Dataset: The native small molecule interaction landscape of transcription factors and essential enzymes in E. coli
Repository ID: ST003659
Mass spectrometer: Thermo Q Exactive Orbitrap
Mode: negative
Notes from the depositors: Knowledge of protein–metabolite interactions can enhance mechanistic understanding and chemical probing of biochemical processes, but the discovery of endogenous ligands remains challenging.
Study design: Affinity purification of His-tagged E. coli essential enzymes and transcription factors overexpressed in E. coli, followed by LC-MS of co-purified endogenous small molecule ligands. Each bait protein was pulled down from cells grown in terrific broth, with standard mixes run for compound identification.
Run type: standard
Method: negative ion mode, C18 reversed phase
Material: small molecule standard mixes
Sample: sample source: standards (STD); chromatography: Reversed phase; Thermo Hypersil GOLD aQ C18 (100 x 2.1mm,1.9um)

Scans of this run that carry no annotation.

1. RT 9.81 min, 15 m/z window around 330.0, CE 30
57.0332 : 10; 61.9870 : 10;
68.9943 : 72; 87.0073 : 14;
166.9924 : 41; 183.0111 : 73;
184.0149 : 10; 325.1840 : 100;
326.1881 : 22; 327.1847 : 8

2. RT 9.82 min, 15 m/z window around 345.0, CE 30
57.0333 : 25; 59.0124 : 13;
87.0073 : 24; 102.9873 : 15;
130.9824 : 27; 183.0110 : 86;
283.2640 : 17; 339.1998 : 100;
339.2902 : 15; 340.2012 : 27

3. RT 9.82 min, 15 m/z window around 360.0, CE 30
57.0332 : 30; 87.0073 : 31;
97.0644 : 25; 102.9555 : 37;
130.9823 : 100; 132.9800 : 25;
146.9595 : 35; 158.9774 : 75;
194.9807 : 47; 222.9758 : 23

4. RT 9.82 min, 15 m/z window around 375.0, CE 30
57.0332 : 28; 87.0074 : 30;
97.0645 : 18; 102.9554 : 63;
112.9842 : 54; 146.9600 : 79;
174.9551 : 100; 194.9807 : 26;
208.9966 : 34; 311.1687 : 46

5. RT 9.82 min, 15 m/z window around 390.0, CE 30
57.0331 : 28; 59.0124 : 21;
83.0490 : 12; 87.0071 : 31;
95.0490 : 12; 97.0648 : 15;
99.0438 : 13; 112.9844 : 100;
181.0005 : 14; 325.1832 : 35

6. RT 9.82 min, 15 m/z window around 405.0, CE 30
57.0332 : 97; 59.0123 : 41;
61.9869 : 39; 87.0073 : 100;
95.0489 : 41; 97.0646 : 68;
112.9841 : 35; 113.0593 : 44;
130.9826 : 46; 339.2000 : 39

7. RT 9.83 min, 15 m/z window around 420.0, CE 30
57.0332 : 85; 59.0124 : 47;
83.0486 : 31; 87.0074 : 70;
97.0647 : 54; 112.9843 : 85;
113.0596 : 45; 130.9821 : 31;
194.9809 : 100; 222.9760 : 41

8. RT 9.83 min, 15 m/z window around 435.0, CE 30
57.0332 : 35; 59.0124 : 32;
87.0074 : 47; 102.9554 : 90;
112.9842 : 100; 130.9822 : 35;
146.9601 : 48; 158.9774 : 30;
208.9966 : 56; 236.9919 : 40

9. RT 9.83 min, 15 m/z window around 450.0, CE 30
57.0332 : 23; 59.0123 : 13;
87.0071 : 21; 97.0645 : 14;
99.9244 : 11; 102.9554 : 17;
112.9843 : 100; 146.9598 : 19;
174.9546 : 30; 194.9803 : 22

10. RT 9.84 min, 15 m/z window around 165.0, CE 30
68.9943 : 100; 102.9873 : 9;
130.9823 : 11

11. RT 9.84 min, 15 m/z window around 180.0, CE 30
87.0075 : 8; 97.0643 : 8;
108.9950 : 12; 112.9843 : 35;
118.9649 : 56; 146.9599 : 100;
154.9461 : 9; 168.9618 : 35;
174.9550 : 8; 177.0181 : 7

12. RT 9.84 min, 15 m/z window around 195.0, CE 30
61.9869 : 31; 115.9193 : 34;
123.0103 : 26; 129.0543 : 30;
152.9670 : 32; 155.1066 : 27;
166.9827 : 27; 168.9619 : 100;
177.9021 : 30; 182.9773 : 28

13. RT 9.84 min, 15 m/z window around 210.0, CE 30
59.0124 : 8; 144.0078 : 23;
168.9619 : 68; 177.9015 : 9;
182.9776 : 100; 183.9774 : 13;
184.9738 : 10; 196.9933 : 11;
197.9909 : 33; 207.0106 : 9

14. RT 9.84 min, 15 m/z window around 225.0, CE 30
102.9872 : 5; 130.9824 : 16;
152.9670 : 21; 158.9775 : 11;
166.9828 : 19; 177.9022 : 9;
196.9934 : 100; 197.9940 : 13;
198.9897 : 7

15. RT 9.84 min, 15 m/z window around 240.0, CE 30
57.0332 : 26; 87.0073 : 53;
102.9554 : 62; 104.9524 : 20;
118.9650 : 21; 146.9600 : 100;
150.9907 : 26; 174.9549 : 64;
181.0014 : 19; 208.9965 : 37

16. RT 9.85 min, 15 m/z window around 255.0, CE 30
87.0073 : 5; 112.9842 : 19;
255.1966 : 6; 255.2325 : 100

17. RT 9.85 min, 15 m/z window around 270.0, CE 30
57.0331 : 33; 59.0125 : 24;
87.0073 : 39; 96.9586 : 100;
127.1118 : 30; 130.9823 : 26;
134.0358 : 56; 265.1475 : 62;
269.2143 : 24; 269.2468 : 30

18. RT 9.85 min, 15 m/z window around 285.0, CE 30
194.9804 : 5; 224.9835 : 4;
252.9782 : 8; 281.2480 : 9;
283.2639 : 100; 284.2673 : 20

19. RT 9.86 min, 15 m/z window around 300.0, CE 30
92.9266 : 24; 96.9586 : 28;
102.9553 : 100; 112.9843 : 46;
130.9825 : 30; 146.9605 : 25;
158.9774 : 32; 183.0114 : 48;
297.1525 : 71; 297.2435 : 41

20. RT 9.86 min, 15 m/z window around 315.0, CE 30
57.0332 : 12; 87.0073 : 14;
99.0438 : 13; 112.9843 : 78;
146.9598 : 19; 174.9548 : 11;
183.0112 : 63; 184.0169 : 10;
311.1684 : 100; 312.1718 : 20

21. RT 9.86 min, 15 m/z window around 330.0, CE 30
57.0332 : 10; 61.9870 : 8;
68.9943 : 71; 87.0072 : 11;
166.9925 : 37; 183.0110 : 65;
184.0157 : 8; 325.1839 : 100;
326.1877 : 19; 327.1824 : 7

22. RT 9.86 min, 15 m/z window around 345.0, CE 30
57.0333 : 20; 87.0073 : 29;
97.0644 : 18; 102.9874 : 17;
130.9824 : 25; 183.0110 : 76;
283.2645 : 19; 339.1996 : 100;
339.2908 : 18; 340.2037 : 33

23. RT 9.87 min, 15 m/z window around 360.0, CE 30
57.0332 : 42; 87.0073 : 36;
102.9554 : 31; 112.9842 : 23;
130.9822 : 100; 132.9803 : 33;
146.9597 : 38; 158.9774 : 99;
160.9748 : 42; 194.9806 : 57

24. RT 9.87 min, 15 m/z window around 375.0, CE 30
57.0330 : 32; 87.0072 : 26;
102.9555 : 50; 112.9841 : 41;
146.9599 : 76; 174.9549 : 100;
194.9811 : 19; 208.9960 : 33;
236.9920 : 19; 311.1685 : 42

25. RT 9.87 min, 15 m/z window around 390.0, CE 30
57.0332 : 42; 59.0125 : 24;
73.0281 : 16; 87.0072 : 37;
95.0488 : 16; 97.0645 : 23;
112.9843 : 100; 183.0113 : 17;
208.9967 : 22; 325.1839 : 62

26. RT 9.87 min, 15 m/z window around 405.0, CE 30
57.0331 : 100; 59.0124 : 49;
61.9870 : 35; 83.0485 : 32;
87.0073 : 82; 97.0644 : 67;
99.0440 : 37; 113.0597 : 33;
130.9819 : 34; 339.1995 : 67

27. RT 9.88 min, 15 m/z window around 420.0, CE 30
57.0332 : 83; 73.0280 : 36;
87.0073 : 69; 97.0645 : 66;
102.9554 : 37; 112.9840 : 100;
146.9603 : 43; 174.9551 : 41;
194.9804 : 94; 222.9756 : 43

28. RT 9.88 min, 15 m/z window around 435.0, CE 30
57.0333 : 46; 87.0072 : 32;
102.9552 : 100; 112.9842 : 87;
130.9824 : 27; 146.9601 : 38;
158.9774 : 41; 174.9551 : 33;
208.9969 : 54; 236.9913 : 40

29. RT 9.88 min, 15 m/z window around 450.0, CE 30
57.0333 : 16; 59.0124 : 10;
83.0488 : 10; 87.0073 : 14;
97.0644 : 12; 102.9555 : 15;
112.9843 : 100; 146.9604 : 21;
174.9552 : 33; 194.9804 : 18

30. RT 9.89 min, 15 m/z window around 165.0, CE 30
68.9943 : 100; 102.9873 : 10;
130.9823 : 12
